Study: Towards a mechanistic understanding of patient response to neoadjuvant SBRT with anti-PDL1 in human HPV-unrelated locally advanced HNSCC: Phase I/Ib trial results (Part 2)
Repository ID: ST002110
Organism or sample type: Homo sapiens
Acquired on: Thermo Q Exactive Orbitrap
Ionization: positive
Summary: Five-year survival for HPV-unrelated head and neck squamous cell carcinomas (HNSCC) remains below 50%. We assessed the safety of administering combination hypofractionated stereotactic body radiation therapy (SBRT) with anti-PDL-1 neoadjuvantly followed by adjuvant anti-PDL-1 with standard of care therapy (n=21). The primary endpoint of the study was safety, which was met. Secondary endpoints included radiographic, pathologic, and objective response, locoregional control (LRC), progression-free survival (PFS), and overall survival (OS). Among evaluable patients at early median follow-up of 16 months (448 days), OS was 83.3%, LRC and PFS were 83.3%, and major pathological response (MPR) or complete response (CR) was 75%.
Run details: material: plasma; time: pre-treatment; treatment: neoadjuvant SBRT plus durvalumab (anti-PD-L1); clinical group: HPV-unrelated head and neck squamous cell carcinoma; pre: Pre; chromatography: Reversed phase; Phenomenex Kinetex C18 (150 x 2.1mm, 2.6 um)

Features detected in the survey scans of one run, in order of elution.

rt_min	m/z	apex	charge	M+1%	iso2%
2.02	250.177	2.3e4	-	-	-
2.02	450.357	1.8e4	-	-	-
2.02	112.520	1.7e4	-	-	-
2.02	770.567	8.3e3	-	-	-
2.04	400.341	2.7e5	1	28	-
2.04	378.240	1.6e4	-	-	-
2.04	233.110	1.5e4	-	-	-
2.04	794.568	8.8e3	-	-	-
2.04	724.526	7.5e3	-	-	-
2.05	332.331	5.6e4	1	23	-
2.05	450.321	2.8e4	-	-	-
2.05	432.310	1.3e4	-	-	-
2.05	191.164	9.8e3	-	-	-
2.05	279.093	6.8e4	1	15	-
2.05	744.553	1.8e4	1	49	-
2.05	213.146	1.3e4	-	-	-
2.05	815.691	6.2e3	-	-	-
2.06	111.519	1.2e5	-	-	-
2.06	283.237	2.5e4	-	-	-
2.06	799.667	1.4e4	-	-	-
2.06	233.914	7.4e3	-	-	-
2.06	122.096	4.8e3	-	-	-
2.07	305.222	3.5e4	-	-	-
2.07	597.363	3.4e4	-	-	-
2.07	809.651	1.2e4	-	-	-
2.07	511.358	1.1e4	-	-	-
2.07	774.597	7.1e3	-	-	-
2.07	790.619	7.1e3	-	-	-
2.07	830.564	6.7e3	-	-	-
2.07	796.617	6.6e3	-	-	-
2.07	818.604	6.2e3	-	-	-
2.07	281.164	6.0e3	-	-	-
2.07	540.364	5.7e3	-	-	-
2.07	793.592	5.0e3	-	-	-
2.07	326.378	1.7e4	-	-	-
2.07	616.174	4.0e3	-	-	-
2.08	106.950	4.9e3	-	-	-
2.09	225.196	3.8e4	-	-	-
2.09	194.154	1.1e4	-	-	-
2.09	241.227	8.8e3	-	-	-
2.09	210.127	5.1e3	-	-	-
2.09	158.154	2.1e5	-	-	-
2.09	371.326	3.1e4	-	-	-
2.10	209.153	7.6e4	-	-	-
2.10	86.096	1.1e4	-	-	-
2.11	415.211	1.7e5	-	-	-
2.11	432.237	1.0e5	-	-	-
2.11	437.192	4.3e4	1	29	-
2.11	453.166	2.0e4	-	-	-
2.11	460.269	1.7e4	-	-	-
2.11	119.085	9.5e3	-	-	-
2.11	145.041	9.3e3	-	-	-
2.11	849.525	6.8e3	-	-	-
2.11	286.143	6.7e3	-	-	-
2.11	235.913	4.8e3	-	-	-
2.12	366.372	1.1e5	1	26	-
2.12	340.357	1.1e5	1	22	-
2.12	111.020	5.6e4	-	-	-
2.12	820.490	3.0e4	1	38	-
2.12	284.330	1.8e4	-	-	-
2.12	846.499	1.7e4	-	-	-
2.12	845.492	1.0e4	-	-	-
2.12	802.534	9.9e3	-	-	-
2.12	186.008	9.2e3	-	-	-
2.12	872.521	8.3e3	-	-	-
2.12	145.126	1.4e4	-	-	-
2.14	113.071	4.6e4	-	-	-
2.14	81.045	3.8e4	-	-	-
2.14	95.060	1.4e4	-	-	-
2.15	416.214	4.3e4	-	-	-
2.15	119.085	1.1e4	-	-	-
2.15	212.201	1.0e5	-	-	-
2.15	835.602	1.5e4	-	-	-
2.15	281.138	1.1e4	-	-	-
2.18	428.373	1.2e4	-	-	-
2.18	144.943	1.3e4	-	-	-
2.20	820.490	2.9e4	-	-	-
2.20	848.520	1.5e4	-	-	-
2.20	102.074	7.3e3	-	-	-
2.20	106.950	6.5e3	-	-	-
2.20	129.957	2.2e4	-	-	-
2.20	357.278	2.1e4	-	-	-
2.20	360.362	1.1e4	-	-	-
2.20	830.563	8.4e3	-	-	-
2.21	121.966	9.9e4	-	-	-
2.22	281.164	4.6e4	-	-	-
2.22	145.040	1.2e4	-	-	-
2.23	429.372	5.1e4	-	-	-
2.23	217.104	1.0e4	-	-	-
2.23	764.521	6.9e3	-	-	-
2.24	144.935	2.5e4	-	-	-
2.24	844.489	1.9e4	-	-	-
2.24	86.096	1.9e4	-	-	-
2.24	145.127	1.9e4	-	-	-
2.24	822.499	1.8e4	-	-	-
2.24	147.032	1.2e4	-	-	-
2.24	136.112	1.1e4	-	-	-
2.24	829.553	1.1e4	-	-	-
2.24	813.680	1.1e4	-	-	-
2.24	689.557	7.8e3	-	-	-
2.25	173.941	2.8e4	-	-	-
2.25	148.987	2.7e4	-	-	-
2.25	145.033	2.5e4	-	-	-
2.25	144.932	1.9e4	-	-	-
2.25	131.956	1.7e4	-	-	-
2.25	132.003	1.5e4	-	-	-
2.25	181.014	1.0e4	-	-	-
2.25	171.943	5.4e4	-	-	-
2.25	253.226	2.9e4	-	-	-
2.25	430.379	2.9e4	1	27	-
2.25	186.009	2.5e4	-	-	-
2.25	145.026	2.4e4	-	-	-
2.25	144.837	2.4e4	-	-	-
2.25	95.060	1.3e4	-	-	-
2.25	104.952	1.3e4	-	-	-
2.25	125.090	9.7e3	-	-	-
2.25	230.247	8.6e3	-	-	-
2.25	802.535	8.3e3	-	-	-
2.27	179.093	5.6e4	-	-	-
2.28	127.953	6.2e3	-	-	-
2.28	133.960	2.1e4	-	-	-
2.29	80.049	9.2e3	-	-	-
2.30	526.291	1.4e4	-	-	-
2.32	148.981	1.8e4	-	-	-
2.32	145.022	1.6e4	-	-	-
2.32	145.033	1.5e4	-	-	-
2.32	822.492	1.4e4	-	-	-
2.32	846.496	1.2e4	-	-	-
2.32	144.934	1.6e4	-	-	-
2.33	81.045	1.1e5	-	-	-
2.33	113.071	8.1e4	-	-	-
2.36	88.112	3.1e4	-	-	-
2.36	144.838	1.2e4	-	-	-
2.37	74.096	8.2e4	-	-	-
2.37	90.977	4.3e4	-	-	-
2.37	832.582	2.8e4	-	-	-
2.37	144.940	1.5e4	-	-	-
2.37	219.872	7.9e3	-	-	-
2.37	802.535	7.8e3	-	-	-
2.37	185.983	6.7e3	-	-	-
2.37	770.604	5.4e3	-	-	-
2.37	81.045	1.6e5	-	-	-
2.37	113.071	1.2e5	-	-	-
2.37	95.060	3.9e4	-	-	-
2.37	104.107	3.6e4	-	-	-
2.37	834.598	3.5e4	1	51	-
2.37	97.076	2.5e4	-	-	-
2.37	84.057	1.6e4	-	-	-
2.37	106.950	9.6e3	-	-	-
2.37	103.131	7.5e3	-	-	-
2.38	105.042	3.5e5	-	-	-
2.38	783.572	1.2e5	-	-	-
2.38	82.945	2.4e4	-	-	-
2.38	129.958	1.6e4	-	-	-
2.38	253.227	1.5e4	-	-	-
2.38	102.074	1.3e4	-	-	-
2.38	856.580	7.0e3	-	-	-
2.38	258.279	5.7e3	-	-	-
2.38	794.061	5.2e3	-	-	-
2.39	502.292	2.5e4	-	-	-
2.39	796.580	1.3e4	-	-	-
2.39	822.501	1.2e4	-	-	-
2.39	830.563	1.1e4	-	-	-
2.39	107.966	4.2e3	-	-	-
2.39	144.930	9.2e3	-	-	-
2.39	524.274	8.3e3	-	-	-
2.41	81.045	6.9e4	-	-	-
2.41	846.500	6.6e3	-	-	-
2.42	352.357	2.8e4	1	26	-
2.42	144.941	1.1e4	-	-	-
2.43	148.987	2.3e4	-	-	-
2.43	725.556	2.3e4	-	-	-
2.43	795.573	1.5e4	-	-	-
2.43	144.935	1.3e4	-	-	-
2.43	814.685	1.1e4	-	-	-
2.43	848.521	1.1e4	-	-	-
2.43	111.522	5.3e3	-	-	-
2.43	113.017	5.2e3	-	-	-
2.43	327.250	1.6e4	-	-	-
2.43	322.295	8.9e3	-	-	-
2.44	145.023	1.1e4	-	-	-
2.44	144.838	9.7e3	-	-	-
2.44	145.040	8.8e3	-	-	-
2.44	65.019	5.3e3	-	-	-
2.44	872.525	4.3e3	-	-	-
2.45	112.018	2.9e4	-	-	-
2.45	284.331	1.5e4	-	-	-
2.45	132.003	1.5e4	-	-	-
2.45	84.057	1.2e4	-	-	-
2.45	782.060	6.0e3	-	-	-
2.45	795.067	4.5e3	-	-	-
2.45	186.009	8.1e3	-	-	-
2.45	744.553	6.8e3	-	-	-
2.47	793.557	8.9e3	-	-	-
2.47	312.325	6.7e3	-	-	-
2.49	478.292	2.0e4	1	25	-
2.49	542.323	1.3e4	-	-	-
2.49	321.315	5.8e3	-	-	-
2.50	500.273	5.1e3	-	-	-
2.51	104.107	1.7e4	-	-	-
2.51	368.425	2.6e3	-	-	-
2.52	524.370	3.0e4	1	28	-
2.52	184.073	1.3e4	-	-	-
2.52	84.057	1.2e4	-	-	-
2.52	759.636	1.1e4	-	-	-
2.52	145.126	6.8e3	-	-	-
2.52	132.035	6.6e3	-	-	-
2.52	111.522	5.7e3	-	-	-
2.52	742.572	5.4e3	-	-	-
2.52	822.496	4.7e3	-	-	-
2.52	140.068	4.6e3	-	-	-
2.52	754.536	4.5e3	-	-	-
2.52	129.066	3.1e3	-	-	-
2.53	804.551	6.4e4	-	-	-
2.53	676.546	1.4e4	-	-	-
2.53	156.991	6.8e3	-	-	-
2.53	145.023	6.7e3	-	-	-
2.53	697.524	6.7e3	1	44	-
2.53	130.159	4.4e3	-	-	-
2.53	177.044	4.3e3	-	-	-
2.53	821.493	3.6e3	-	-	-
2.53	659.287	9.4e3	-	-	-
2.53	795.573	7.0e3	-	-	-
2.53	753.588	3.7e3	-	-	-
2.54	637.304	2.0e4	-	-	-
2.54	654.331	2.0e4	-	-	-
2.54	139.915	9.8e3	-	-	-
2.54	354.284	5.1e3	-	-	-
2.54	764.521	4.0e3	-	-	-
2.54	219.976	3.4e3	-	-	-
2.54	761.641	3.2e3	-	-	-
2.54	89.115	2.0e3	-	-	-
2.55	805.554	3.0e4	-	-	-
2.55	750.542	3.5e3	-	-	-
2.55	799.668	3.2e3	-	-	-
2.55	745.557	2.6e3	-	-	-
2.56	809.082	3.1e3	-	-	-
2.56	528.308	2.4e3	-	-	-
2.57	144.933	5.4e3	-	-	-
2.57	145.033	4.2e3	-	-	-
2.57	65.019	3.6e3	-	-	-
2.57	91.504	3.3e3	-	-	-
2.57	822.537	3.0e3	-	-	-
2.57	145.035	2.7e3	-	-	-
2.57	248.055	2.6e3	-	-	-
2.57	792.587	5.1e3	-	-	-
2.57	798.538	4.6e3	-	-	-
2.57	784.076	4.4e3	-	-	-
2.57	548.300	4.3e3	-	-	-
2.57	140.011	3.5e3	-	-	-
2.57	112.520	3.1e3	-	-	-
2.57	125.000	3.0e3	-	-	-
2.57	616.176	2.3e3	-	-	-
2.58	840.521	3.3e3	-	-	-
2.59	556.441	6.0e3	-	-	-
2.59	468.308	3.9e3	-	-	-
2.59	236.998	3.6e3	-	-	-
2.59	835.663	3.2e3	-	-	-
2.59	256.263	3.0e3	-	-	-
2.59	142.123	2.4e3	-	-	-
2.60	468.389	7.6e3	-	-	-
2.60	512.415	5.2e3	-	-	-
2.60	838.509	5.2e3	-	-	-
2.60	844.489	3.4e3	-	-	-
2.60	807.067	3.2e3	-	-	-
2.60	742.536	2.1e3	-	-	-
2.61	122.924	4.3e3	-	-	-
2.61	123.941	4.3e3	-	-	-
2.62	833.586	1.8e4	-	-	-
2.62	732.609	1.1e4	-	-	-
2.62	786.656	9.2e3	-	-	-
2.62	424.363	8.7e3	-	-	-
2.62	336.326	4.7e3	-	-	-
2.62	790.620	4.1e3	-	-	-
2.62	429.318	3.8e3	-	-	-
2.62	224.988	3.5e3	-	-	-
2.62	140.991	3.2e3	-	-	-
2.62	175.954	3.2e3	-	-	-
2.62	106.951	3.1e3	-	-	-
2.62	743.576	3.0e3	-	-	-
2.62	250.177	2.8e3	-	-	-
2.62	473.344	2.5e3	-	-	-
2.63	496.339	1.1e4	-	-	-
2.63	518.323	9.8e3	-	-	-
2.63	726.560	7.1e3	-	-	-
2.63	837.617	5.1e3	-	-	-
2.63	717.589	3.7e3	-	-	-
2.63	600.468	3.5e3	-	-	-
2.63	815.692	3.2e3	-	-	-
2.63	326.378	1.8e3	-	-	-
2.63	139.087	1.8e3	-	-	-
2.63	793.051	3.1e3	-	-	-
2.64	81.045	5.9e4	-	-	-
2.64	98.071	1.2e4	-	-	-
2.64	90.507	6.3e3	-	-	-
2.64	110.071	5.9e3	-	-	-
2.64	120.055	2.7e3	-	-	-
2.64	148.935	2.6e3	-	-	-
2.65	80.948	7.8e4	-	-	-
2.65	121.974	2.9e4	-	-	-
2.65	132.531	2.4e4	-	-	-
2.65	84.057	1.5e4	-	-	-
2.65	794.605	1.3e4	-	-	-
2.65	158.964	6.3e3	-	-	-
2.65	152.047	5.1e3	-	-	-
2.65	119.089	3.0e3	-	-	-
2.65	131.956	2.3e3	-	-	-
2.65	140.904	2.2e3	-	-	-
2.65	187.071	2.1e3	-	-	-
2.65	130.086	2.0e3	-	-	-
2.65	374.303	2.0e3	-	-	-
2.66	782.568	3.0e5	-	-	-
2.66	760.584	2.2e5	1	43	12
2.66	324.326	1.8e5	1	21	3
2.66	784.583	1.4e5	1	43	-
2.66	810.600	1.4e5	-	-	-
2.66	780.551	1.1e5	1	49	-
2.66	703.574	9.5e4	1	44	-
2.66	808.582	9.0e4	-	-	-
2.66	812.613	5.2e4	1	48	-
2.66	675.543	3.5e4	-	-	-
2.66	731.605	2.4e4	-	-	-
2.66	813.682	1.8e4	-	-	-
2.66	104.107	1.6e4	-	-	-
2.66	772.584	1.1e4	1	39	-
2.66	729.590	1.0e4	1	42	-
2.66	744.589	7.1e3	-	-	-
2.66	424.363	5.9e3	-	-	-
2.66	352.320	5.2e3	-	-	-
2.66	864.523	4.3e3	-	-	-
2.66	816.587	3.8e3	-	-	-
2.66	677.550	3.7e3	-	-	-
2.66	774.598	3.6e3	-	-	-
2.66	746.602	3.3e3	-	-	-
2.66	162.907	2.8e3	-	-	-
2.66	454.163	2.5e3	-	-	-
2.66	766.536	2.1e3	-	-	-
2.66	850.562	2.0e3	-	-	-
2.66	98.919	1.7e3	-	-	-
2.66	526.291	1.6e3	-	-	-
2.66	103.095	1.5e3	-	-	-
2.67	789.618	1.6e4	-	-	-
2.67	757.621	6.7e3	-	-	-
2.67	380.336	6.7e3	-	-	-
2.67	385.292	5.6e3	-	-	-
2.67	769.592	4.7e3	-	-	-
2.67	727.569	3.6e3	-	-	-
2.67	203.933	3.3e3	-	-	-
2.67	228.232	3.2e3	-	-	-
2.67	839.513	2.5e3	-	-	-
2.67	133.033	2.3e3	-	-	-
2.67	822.597	1.8e3	-	-	-
2.67	93.057	1.1e3	-	-	-
2.68	341.266	7.6e3	-	-	-
2.68	336.310	5.6e3	-	-	-
2.68	319.284	4.5e3	-	-	-
2.68	480.308	3.7e3	-	-	-
2.68	807.633	3.7e3	-	-	-
2.68	519.326	3.6e3	-	-	-
2.68	112.021	3.1e3	-	-	-
2.68	120.102	1.7e3	-	-	-
2.68	842.525	1.6e3	-	-	-
2.69	502.292	3.0e3	-	-	-
2.69	811.604	6.9e4	-	-	-
2.69	118.086	4.9e4	-	-	-
2.69	809.586	4.3e4	-	-	-
2.69	544.339	3.4e4	1	29	-
2.69	223.988	3.3e4	-	-	-
2.69	141.983	2.1e4	-	-	-
2.69	114.091	1.3e4	-	-	-
2.69	836.612	1.2e4	-	-	-
2.69	174.957	1.0e4	-	-	-
2.69	794.565	9.3e3	-	-	-
2.69	796.524	9.1e3	-	-	-
2.69	795.608	6.9e3	-	-	-
2.69	820.524	6.7e3	-	-	-
2.69	566.321	6.4e3	-	-	-
2.69	746.566	6.3e3	1	40	-
2.69	760.641	5.9e3	-	-	-
2.69	766.571	5.6e3	-	-	-
2.69	790.573	5.3e3	1	52	-
2.69	831.570	4.9e3	-	-	-
2.69	798.597	4.0e3	-	-	-
2.69	112.896	4.0e3	-	-	-
2.69	733.556	3.9e3	-	-	-
2.69	822.538	3.8e3	-	-	-
2.69	733.612	3.5e3	-	-	-
2.69	834.653	3.5e3	-	-	-
2.69	297.240	3.4e3	-	-	-
2.69	522.355	3.2e3	-	-	-
2.69	810.092	3.2e3	-	-	-
2.69	108.081	3.1e3	-	-	-
2.69	706.589	2.9e3	-	-	-
2.69	820.618	2.7e3	-	-	-
2.69	825.559	2.4e3	-	-	-
2.69	184.069	2.3e3	-	-	-
2.69	85.067	2.2e3	-	-	-
2.69	771.607	2.1e3	-	-	-
2.69	153.044	2.0e3	-	-	-
2.69	781.052	1.8e3	-	-	-
